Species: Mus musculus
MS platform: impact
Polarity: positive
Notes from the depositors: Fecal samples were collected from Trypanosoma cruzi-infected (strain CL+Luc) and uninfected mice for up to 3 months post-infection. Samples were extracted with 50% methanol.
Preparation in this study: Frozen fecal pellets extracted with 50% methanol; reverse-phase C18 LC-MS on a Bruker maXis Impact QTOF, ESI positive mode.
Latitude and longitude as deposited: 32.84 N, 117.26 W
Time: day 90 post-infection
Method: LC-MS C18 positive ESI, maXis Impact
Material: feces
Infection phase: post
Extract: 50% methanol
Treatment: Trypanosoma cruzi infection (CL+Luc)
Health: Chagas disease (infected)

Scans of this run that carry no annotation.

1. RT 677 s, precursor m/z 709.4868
#1 [686.8015, 0.730]
#2 [687.1358, 1.000]
#3 [687.4727, 0.753]
#4 [687.8001, 0.354]
#5 [688.1430, 0.115]
#6 [706.4835, 0.172]
#7 [706.8137, 0.089]
#8 [707.4708, 0.083]
#9 [707.7203, 0.127]
#10 [707.9659, 0.148]

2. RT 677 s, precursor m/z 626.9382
#1 [226.9528, 0.590]
#2 [624.4449, 1.000]
#3 [624.9470, 0.465]
#4 [625.4089, 0.689]

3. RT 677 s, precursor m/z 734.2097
#1 [453.3003, 0.382]
#2 [496.8328, 0.250]
#3 [505.3400, 0.289]
#4 [686.8049, 0.777]
#5 [687.1342, 1.000]
#6 [687.4731, 0.570]
#7 [687.8153, 0.318]
#8 [730.8311, 0.240]
#9 [731.1536, 0.337]
#10 [731.4994, 0.246]

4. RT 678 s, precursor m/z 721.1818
#1 [701.4731, 1.000]
#2 [701.8032, 0.962]
#3 [702.1431, 0.480]
#4 [703.2301, 0.301]
#5 [707.4697, 0.299]
#6 [717.4885, 0.476]
#7 [718.4562, 0.289]
#8 [718.7209, 0.474]
#9 [718.9743, 0.473]
#10 [719.2255, 0.361]

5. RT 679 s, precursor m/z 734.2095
#1 [201.1295, 0.302]
#2 [409.2683, 0.375]
#3 [482.8105, 0.299]
#4 [525.3487, 0.287]
#5 [686.8015, 1.000]
#6 [687.1337, 0.676]
#7 [687.4659, 0.625]
#8 [687.8107, 0.336]
#9 [714.2212, 0.370]
#10 [714.4747, 0.338]

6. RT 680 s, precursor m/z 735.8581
#1 [482.3117, 0.301]
#2 [540.3643, 0.262]
#3 [554.3702, 0.253]
#4 [686.8008, 0.247]
#5 [687.1338, 0.370]
#6 [687.4665, 0.285]
#7 [732.9720, 0.298]
#8 [733.2310, 1.000]
#9 [733.4785, 0.621]
#10 [733.7420, 0.310]

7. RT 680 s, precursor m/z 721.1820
#1 [380.2414, 0.533]
#2 [496.3278, 0.673]
#3 [701.4763, 0.978]
#4 [701.8129, 0.757]
#5 [702.1334, 0.566]
#6 [703.4689, 0.540]
#7 [717.7396, 0.713]
#8 [717.9943, 0.559]
#9 [718.7267, 1.000]
#10 [718.9778, 0.764]

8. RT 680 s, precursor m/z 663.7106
#1 [158.9654, 0.394]
#2 [176.0688, 0.505]
#3 [226.9510, 1.000]
#4 [660.1793, 0.631]
#5 [660.4286, 0.485]
#6 [661.4191, 0.748]
#7 [661.9510, 0.480]

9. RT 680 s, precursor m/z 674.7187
#1 [117.0938, 0.645]
#2 [157.1142, 0.688]
#3 [175.1366, 0.640]
#4 [389.2498, 0.688]
#5 [438.2897, 1.000]
#6 [447.2934, 0.656]
#7 [496.3279, 0.774]
#8 [505.3251, 0.640]
#9 [554.3712, 0.651]
#10 [663.6933, 0.769]

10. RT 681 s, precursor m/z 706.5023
#1 [686.8002, 1.000]
#2 [687.1361, 1.000]
#3 [687.4706, 0.489]
#4 [687.8058, 0.288]
#5 [702.8195, 0.099]
#6 [702.9719, 0.255]
#7 [703.2281, 0.284]
#8 [703.4740, 0.341]
#9 [703.7249, 0.096]
#10 [703.9811, 0.075]

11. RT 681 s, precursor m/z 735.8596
#1 [389.2496, 0.365]
#2 [438.2856, 0.431]
#3 [453.2998, 0.308]
#4 [525.3589, 0.310]
#5 [687.4678, 0.381]
#6 [732.9853, 0.875]
#7 [733.2341, 1.000]
#8 [733.4867, 0.847]
#9 [733.7480, 0.459]
#10 [733.9857, 0.420]

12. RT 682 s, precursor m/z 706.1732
#1 [686.8047, 1.000]
#2 [687.1365, 0.770]
#3 [687.4705, 0.593]
#4 [687.8054, 0.269]
#5 [702.8203, 0.154]
#6 [702.9667, 0.429]
#7 [703.2256, 0.684]
#8 [703.4727, 0.543]
#9 [703.7197, 0.337]
#10 [703.9736, 0.319]

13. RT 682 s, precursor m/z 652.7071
#1 [226.9512, 0.281]
#2 [570.9035, 0.254]
#3 [649.1785, 0.405]
#4 [649.4335, 1.000]
#5 [649.6699, 0.328]

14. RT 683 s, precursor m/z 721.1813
#1 [117.0935, 0.636]
#2 [389.2496, 0.712]
#3 [467.3057, 1.000]
#4 [491.3170, 0.720]
#5 [496.3185, 0.760]
#6 [576.3873, 0.716]
#7 [701.8127, 0.840]
#8 [717.9802, 0.644]
#9 [718.4803, 0.756]
#10 [718.9724, 0.748]

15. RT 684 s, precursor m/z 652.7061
#1 [216.9213, 0.860]
#2 [417.7601, 0.656]
#3 [496.3249, 0.656]
#4 [649.4261, 1.000]
#5 [649.6777, 0.664]
#6 [649.9263, 0.803]
#7 [650.3966, 0.770]

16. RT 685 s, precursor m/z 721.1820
#1 [117.0929, 0.555]
#2 [409.2669, 0.463]
#3 [431.2808, 0.752]
#4 [431.7780, 0.557]
#5 [438.2881, 1.000]
#6 [460.2977, 0.509]
#7 [489.3120, 0.492]
#8 [496.3265, 0.492]
#9 [563.3692, 0.523]
#10 [621.4111, 0.534]

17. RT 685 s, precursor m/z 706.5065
#1 [438.2821, 0.552]
#2 [496.3277, 0.344]
#3 [686.8033, 1.000]
#4 [687.1370, 0.966]
#5 [687.4683, 0.489]
#6 [687.8102, 0.413]
#7 [702.9706, 0.531]
#8 [703.2219, 0.851]
#9 [703.4819, 0.946]
#10 [703.7205, 0.685]

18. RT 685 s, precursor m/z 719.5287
#1 [117.0951, 0.318]
#2 [179.1169, 0.380]
#3 [389.2512, 0.352]
#4 [433.2828, 0.320]
#5 [467.8089, 0.326]
#6 [489.3213, 0.367]
#7 [554.3711, 0.403]
#8 [716.9768, 0.388]
#9 [717.2388, 1.000]
#10 [717.4893, 0.429]

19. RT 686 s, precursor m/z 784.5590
#1 [117.0940, 0.572]
#2 [226.9547, 0.616]
#3 [467.8100, 0.616]
#4 [707.1640, 0.587]
#5 [721.1501, 0.942]
#6 [735.8395, 0.935]
#7 [736.1666, 1.000]
#8 [736.5037, 0.725]
#9 [781.5370, 0.790]

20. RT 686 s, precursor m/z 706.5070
#1 [380.2489, 0.515]
#2 [409.2636, 0.499]
#3 [496.3306, 0.505]
#4 [505.3334, 0.498]
#5 [679.4612, 0.465]
#6 [686.8006, 0.592]
#7 [687.1304, 0.607]
#8 [702.9641, 0.495]
#9 [703.2236, 1.000]
#10 [703.4769, 0.907]

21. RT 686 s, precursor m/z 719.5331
#1 [380.2492, 0.622]
#2 [433.2757, 0.439]
#3 [438.2833, 0.444]
#4 [467.3023, 0.395]
#5 [518.3450, 0.558]
#6 [679.4571, 0.430]
#7 [700.4636, 0.462]
#8 [717.2457, 0.802]
#9 [717.4873, 1.000]
#10 [717.7220, 0.407]

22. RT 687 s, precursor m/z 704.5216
#1 [389.2463, 0.288]
#2 [409.2676, 0.285]
#3 [438.2873, 0.628]
#4 [467.3067, 0.424]
#5 [496.3268, 0.297]
#6 [621.4136, 0.311]
#7 [679.4584, 0.337]
#8 [701.4708, 0.618]
#9 [701.8080, 0.521]
#10 [702.9711, 1.000]

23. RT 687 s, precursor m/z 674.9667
#1 [158.9643, 0.794]
#2 [216.9240, 1.000]
#3 [226.9509, 0.738]
#4 [467.3017, 0.738]
#5 [641.4306, 0.738]
#6 [663.6873, 0.775]
#7 [672.7905, 0.757]

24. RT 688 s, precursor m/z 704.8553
#1 [389.2473, 0.259]
#2 [409.2699, 0.514]
#3 [438.2850, 0.305]
#4 [447.2907, 0.241]
#5 [496.3274, 0.474]
#6 [525.3493, 0.402]
#7 [563.3741, 0.310]
#8 [679.4551, 0.270]
#9 [702.9689, 0.514]
#10 [703.2252, 1.000]

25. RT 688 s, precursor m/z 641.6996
#1 [90.9806, 1.000]
#2 [158.9650, 0.912]
#3 [216.9257, 0.868]
#4 [639.4044, 0.890]

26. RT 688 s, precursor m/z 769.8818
#1 [226.9519, 0.430]
#2 [380.2373, 0.251]
#3 [525.3453, 0.298]
#4 [706.1411, 0.276]
#5 [706.4841, 0.505]
#6 [720.8281, 0.536]
#7 [721.1586, 1.000]
#8 [721.4937, 0.245]

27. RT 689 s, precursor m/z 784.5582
#1 [52.0449, 0.780]
#2 [706.8193, 0.902]
#3 [711.4734, 0.576]
#4 [720.8213, 0.917]
#5 [721.1506, 0.856]
#6 [721.4937, 1.000]
#7 [780.7688, 0.727]
#8 [783.0292, 0.856]

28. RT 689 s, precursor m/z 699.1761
#1 [380.2478, 0.634]
#2 [389.2472, 0.577]
#3 [409.2662, 1.000]
#4 [438.2868, 0.894]
#5 [438.7921, 0.507]
#6 [447.2906, 0.431]
#7 [467.3068, 0.812]
#8 [496.3276, 0.733]
#9 [696.4526, 0.459]
#10 [696.7076, 0.452]

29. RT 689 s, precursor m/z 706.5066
#1 [389.2479, 0.587]
#2 [409.2644, 0.586]
#3 [438.2866, 1.000]
#4 [447.2898, 0.708]
#5 [467.3070, 0.799]
#6 [505.3296, 0.647]
#7 [621.4178, 0.656]
#8 [679.4602, 0.567]
#9 [703.2228, 0.756]
#10 [703.4682, 0.662]

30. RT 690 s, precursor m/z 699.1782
#1 [117.0943, 0.508]
#2 [389.2497, 0.603]
#3 [409.2635, 0.809]
#4 [438.2861, 0.712]
#5 [438.7850, 0.428]
#6 [447.2901, 0.617]
#7 [467.3081, 1.000]
#8 [496.3293, 0.801]
#9 [496.8401, 0.403]
#10 [525.3478, 0.582]

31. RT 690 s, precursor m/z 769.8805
#1 [176.0690, 0.303]
#2 [226.9529, 0.912]
#3 [706.1428, 0.478]
#4 [706.4719, 1.000]
#5 [706.8186, 0.470]
#6 [720.8202, 0.498]
#7 [721.1585, 0.829]
#8 [721.4955, 0.327]

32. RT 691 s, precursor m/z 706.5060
#1 [351.2243, 0.599]
#2 [380.2465, 0.800]
#3 [409.2646, 0.669]
#4 [438.2849, 1.000]
#5 [447.2896, 0.795]
#6 [467.3056, 0.810]
#7 [496.3276, 0.848]
#8 [563.3730, 0.609]
#9 [621.4213, 0.713]
#10 [679.4589, 0.932]

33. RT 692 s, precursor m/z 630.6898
#1 [226.9492, 1.000]

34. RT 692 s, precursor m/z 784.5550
#1 [216.9256, 0.404]
#2 [706.1396, 1.000]
#3 [706.4812, 0.578]
#4 [706.8016, 0.417]
#5 [720.8211, 0.332]
#6 [739.4715, 0.379]
#7 [769.5262, 0.451]
#8 [770.1932, 0.430]

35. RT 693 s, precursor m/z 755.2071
#1 [226.9534, 0.215]
#2 [467.3138, 0.312]
#3 [482.3216, 0.210]
#4 [706.1466, 0.402]
#5 [706.4840, 1.000]
#6 [706.8169, 0.818]
#7 [707.1423, 0.461]
#8 [735.5100, 0.246]
#9 [737.5039, 0.239]
#10 [753.5198, 0.215]

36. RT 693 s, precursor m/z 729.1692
#1 [706.1456, 0.949]
#2 [706.4827, 1.000]
#3 [706.8164, 0.755]
#4 [707.1496, 0.339]
#5 [707.4836, 0.179]
#6 [707.8221, 0.047]
#7 [711.2190, 0.099]
#8 [711.4691, 0.056]
#9 [725.4963, 0.079]
#10 [726.1581, 0.052]

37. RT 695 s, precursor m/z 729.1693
#1 [706.1465, 0.877]
#2 [706.4825, 1.000]
#3 [706.8179, 0.776]
#4 [707.1499, 0.343]
#5 [707.4852, 0.166]
#6 [711.2176, 0.041]
#7 [725.4859, 0.112]
#8 [725.8303, 0.155]
#9 [726.1635, 0.097]
#10 [726.4913, 0.067]

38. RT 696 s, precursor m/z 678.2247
#1 [226.9564, 0.459]
#2 [438.2844, 0.432]
#3 [474.6511, 0.465]
#4 [475.2961, 0.415]
#5 [526.3382, 0.421]
#6 [674.6987, 0.574]
#7 [674.9431, 1.000]
#8 [675.4504, 0.470]
#9 [676.4595, 0.481]

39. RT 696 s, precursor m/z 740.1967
#1 [720.8299, 0.889]
#2 [721.1631, 1.000]
#3 [721.4937, 0.465]
#4 [721.8342, 0.629]
#5 [724.4954, 0.526]
#6 [736.4987, 0.814]
#7 [736.7424, 0.677]
#8 [736.9928, 0.429]
#9 [737.2427, 0.460]
#10 [737.5010, 0.894]

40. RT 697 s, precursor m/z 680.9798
#1 [226.9525, 0.056]
#2 [677.1991, 0.063]
#3 [677.4594, 0.150]
#4 [677.9474, 0.647]
#5 [678.2017, 1.000]
#6 [678.4493, 0.924]
#7 [678.7043, 0.359]
#8 [678.9526, 0.245]
#9 [679.2005, 0.086]
#10 [679.4460, 0.126]

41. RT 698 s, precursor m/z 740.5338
#1 [226.9535, 0.558]
#2 [438.2895, 0.472]
#3 [724.7441, 0.766]
#4 [736.7245, 0.447]
#5 [736.9927, 0.909]
#6 [737.4879, 1.000]
#7 [738.2253, 0.523]
#8 [738.4937, 0.452]
#9 [738.7530, 0.523]
#10 [738.9891, 0.848]

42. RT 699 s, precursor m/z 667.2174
#1 [158.9674, 0.614]
#2 [226.9533, 0.965]
#3 [663.4264, 0.364]
#4 [663.6876, 0.645]
#5 [663.9537, 0.526]
#6 [664.1880, 0.947]
#7 [664.4419, 1.000]
#8 [664.9211, 0.342]

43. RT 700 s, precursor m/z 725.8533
#1 [226.9532, 0.109]
#2 [409.2709, 0.080]
#3 [467.3103, 0.093]
#4 [706.1454, 0.786]
#5 [706.4848, 1.000]
#6 [706.8187, 0.437]
#7 [707.1523, 0.159]
#8 [707.4879, 0.083]
#9 [722.4760, 0.112]
#10 [724.0015, 0.088]

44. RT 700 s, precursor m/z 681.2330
#1 [666.9380, 0.051]
#2 [677.4583, 0.049]
#3 [677.7125, 0.084]
#4 [677.9502, 0.399]
#5 [678.2007, 1.000]
#6 [678.4520, 0.755]
#7 [678.7033, 0.404]
#8 [678.9528, 0.196]
#9 [679.2100, 0.065]
#10 [679.4619, 0.063]

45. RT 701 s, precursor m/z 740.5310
#1 [433.2823, 0.367]
#2 [438.2845, 0.319]
#3 [460.2966, 0.325]
#4 [736.7401, 0.343]
#5 [736.9857, 1.000]
#6 [737.2387, 0.699]
#7 [737.4866, 0.608]
#8 [738.4942, 0.303]
#9 [738.7559, 0.351]
#10 [739.0037, 0.334]

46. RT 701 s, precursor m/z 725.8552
#1 [409.2729, 0.141]
#2 [467.3035, 0.141]
#3 [496.3291, 0.149]
#4 [525.3533, 0.148]
#5 [679.4442, 0.153]
#6 [706.1470, 0.947]
#7 [706.4846, 1.000]
#8 [706.8090, 0.895]
#9 [707.1487, 0.249]
#10 [724.2426, 0.169]

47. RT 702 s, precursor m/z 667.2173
#1 [90.9806, 0.425]
#2 [226.9529, 1.000]
#3 [409.2718, 0.457]
#4 [663.6914, 0.688]
#5 [663.9506, 0.780]
#6 [664.1862, 0.430]
#7 [664.4191, 0.425]
#8 [665.4299, 0.618]

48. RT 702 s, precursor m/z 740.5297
#1 [117.0933, 0.337]
#2 [389.2510, 0.352]
#3 [402.2587, 0.347]
#4 [447.2946, 0.327]
#5 [736.7307, 0.475]
#6 [736.9935, 0.917]
#7 [737.2379, 1.000]
#8 [737.4830, 0.658]
#9 [738.7556, 0.420]
#10 [738.9996, 0.412]

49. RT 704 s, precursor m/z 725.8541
#1 [380.2444, 0.668]
#2 [409.2648, 0.652]
#3 [438.2844, 0.768]
#4 [438.7906, 0.530]
#5 [447.2870, 0.464]
#6 [467.8096, 0.464]
#7 [496.3242, 0.546]
#8 [621.4126, 0.503]
#9 [706.1490, 1.000]
#10 [706.4885, 0.733]

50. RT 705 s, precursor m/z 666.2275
#1 [226.9511, 0.876]
#2 [438.2796, 0.362]
#3 [662.9545, 0.269]
#4 [663.4329, 1.000]
#5 [663.6892, 0.272]
#6 [663.9426, 0.441]
#7 [664.4298, 0.586]

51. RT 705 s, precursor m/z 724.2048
#1 [351.2242, 0.679]
#2 [389.2499, 0.525]
#3 [409.2686, 0.602]
#4 [447.2933, 0.528]
#5 [467.3064, 0.608]
#6 [496.3273, 0.566]
#7 [505.3261, 0.549]
#8 [525.3454, 0.694]
#9 [721.1601, 1.000]
#10 [721.8277, 0.631]

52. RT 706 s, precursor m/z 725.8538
#1 [438.2875, 0.480]
#2 [467.3065, 1.000]
#3 [496.3270, 0.633]
#4 [496.8321, 0.417]
#5 [505.3339, 0.516]
#6 [525.3524, 0.488]
#7 [621.4182, 0.490]
#8 [679.4547, 0.553]
#9 [706.4786, 0.797]
#10 [706.8154, 0.522]

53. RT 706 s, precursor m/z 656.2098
#1 [90.9828, 0.585]
#2 [158.9659, 0.511]
#3 [216.9244, 1.000]
#4 [226.9501, 0.881]
#5 [654.4223, 0.557]

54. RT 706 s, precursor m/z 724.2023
#1 [351.2239, 0.433]
#2 [409.2629, 0.558]
#3 [438.2879, 1.000]
#4 [447.2900, 0.671]
#5 [467.3096, 0.400]
#6 [467.8079, 0.488]
#7 [496.3291, 0.408]
#8 [505.3322, 0.533]
#9 [721.4893, 0.494]
#10 [722.4768, 0.454]

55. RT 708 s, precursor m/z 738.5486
#1 [226.9506, 0.256]
#2 [431.2784, 0.250]
#3 [467.3069, 0.382]
#4 [726.2280, 0.246]
#5 [735.5081, 0.386]
#6 [735.7413, 0.273]
#7 [736.0032, 0.290]
#8 [736.4854, 0.515]
#9 [736.7411, 1.000]
#10 [736.9885, 0.981]

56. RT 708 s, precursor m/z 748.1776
#1 [725.4940, 0.881]
#2 [725.8293, 1.000]
#3 [726.1662, 0.549]
#4 [726.4949, 0.285]
#5 [726.8304, 0.082]
#6 [727.1856, 0.038]
#7 [744.8363, 0.049]
#8 [745.5147, 0.036]
#9 [745.8358, 0.042]
#10 [746.1683, 0.042]

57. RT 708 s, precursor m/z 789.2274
#1 [216.9254, 0.866]
#2 [504.3151, 0.638]
#3 [725.4857, 1.000]
#4 [725.8251, 0.622]
#5 [726.1608, 0.945]
#6 [740.5091, 0.960]
#7 [786.5526, 0.622]
#8 [787.5249, 0.842]

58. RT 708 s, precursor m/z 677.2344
#1 [656.6976, 1.000]
#2 [659.4572, 0.736]
#3 [674.8728, 0.745]

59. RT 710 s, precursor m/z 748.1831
#1 [725.4960, 0.941]
#2 [725.8298, 1.000]
#3 [726.0516, 0.036]
#4 [726.1652, 0.681]
#5 [726.4197, 0.043]
#6 [726.4979, 0.382]
#7 [726.8352, 0.150]
#8 [744.5046, 0.039]
#9 [744.8395, 0.081]
#10 [745.1768, 0.057]

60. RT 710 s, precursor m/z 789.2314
#1 [107.9674, 0.431]
#2 [725.5022, 0.547]
#3 [725.8321, 0.459]
#4 [726.1561, 1.000]
#5 [740.1693, 0.646]
